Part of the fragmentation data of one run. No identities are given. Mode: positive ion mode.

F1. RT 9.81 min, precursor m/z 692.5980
414.2681   1000
577.5206   830
413.2675   621
692.6055   338
605.6448   307
301.1400   278
302.1461   211
634.6854   210
675.6941   52
675.5523   40

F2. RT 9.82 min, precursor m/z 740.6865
740.6772   1000
467.4105   356
705.6675   235
495.4390   155
523.4683   135
439.3809   115
551.5086   113
599.4942   53
340.2889   52
440.4164   51
441.4324   35
481.4226   27
341.2925   16
509.4613   16
579.5468   15
441.3948   15
340.3150   14

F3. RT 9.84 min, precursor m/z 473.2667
473.2727   1000
413.2668   171
378.9149   107
59.0637   79
361.1981   60
361.1842   59
305.1453   55
59.0703   27
417.2495   24
102.1264   8

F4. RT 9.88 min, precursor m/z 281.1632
151.0281   1000
150.0269   855
149.0230   472
281.1651   201
207.0914   160
206.0901   49

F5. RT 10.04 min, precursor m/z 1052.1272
1033.9222   1000
508.5814   234
1052.1346   197
633.6374   76
264.2673   61
632.6343   41

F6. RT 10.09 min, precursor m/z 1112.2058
1094.9558   1000
508.5841   823
1076.9399   520
668.6581   303
1112.2208   287
534.6025   97
1035.9393   70
650.6387   66
666.6334   65
1035.9114   65

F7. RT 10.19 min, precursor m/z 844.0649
184.0706   1000
825.7808   542
565.6357   524
659.6087   404
827.7450   272
573.4808   226
565.6189   224
841.9880   183
648.7072   160
571.4731   150
659.5898   81
649.6979   80

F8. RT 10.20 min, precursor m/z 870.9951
573.4840   1000
599.5023   549
853.7322   468
575.5029   447
549.4852   363
597.4870   344
571.4719   231
603.5341   225
184.0724   162
601.5227   150
523.4731   105
551.5005   59
313.2758   42
287.2388   40

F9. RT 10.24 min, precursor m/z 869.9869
851.8606   1000
792.7565   603
575.5046   565
855.7598   564
571.4600   460
571.4864   460
685.6112   432
601.5425   420
599.5112   419
573.4868   410
184.0695   349
591.6525   312
855.7901   251
599.4888   157
261.2220   138
853.7701   125
852.7683   125
184.0822   116
599.5406   105
590.6813   104

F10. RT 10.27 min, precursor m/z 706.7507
706.7523   1000
648.7017   261
689.7077   33
59.0633   26
184.0725   23
340.3630   20
409.4202   16
408.4182   15
688.7192   15
660.7504   12
591.5352   12
536.6024   12
660.7141   11

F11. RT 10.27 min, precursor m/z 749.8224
749.8217   1000
648.7018   938
662.7172   225
102.1283   220

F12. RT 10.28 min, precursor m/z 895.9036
551.5045   1000
895.9052   428
623.4923   413
878.7299   374
827.7037   363
836.6163   354
712.6235   277
593.8531   271
550.5052   261
88.1126   242
599.4933   218
595.8607   217
591.8396   180
860.6954   174
594.8279   172
837.6998   172
836.6499   150
601.5179   145
892.8076   133
575.4896   125
574.4990   124
311.2411   118

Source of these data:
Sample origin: Mus musculus
Strain: C57BL/6
Material: dorsal root ganglia
Treatment: high-fat diet
Time: 24 weeks of age
Study: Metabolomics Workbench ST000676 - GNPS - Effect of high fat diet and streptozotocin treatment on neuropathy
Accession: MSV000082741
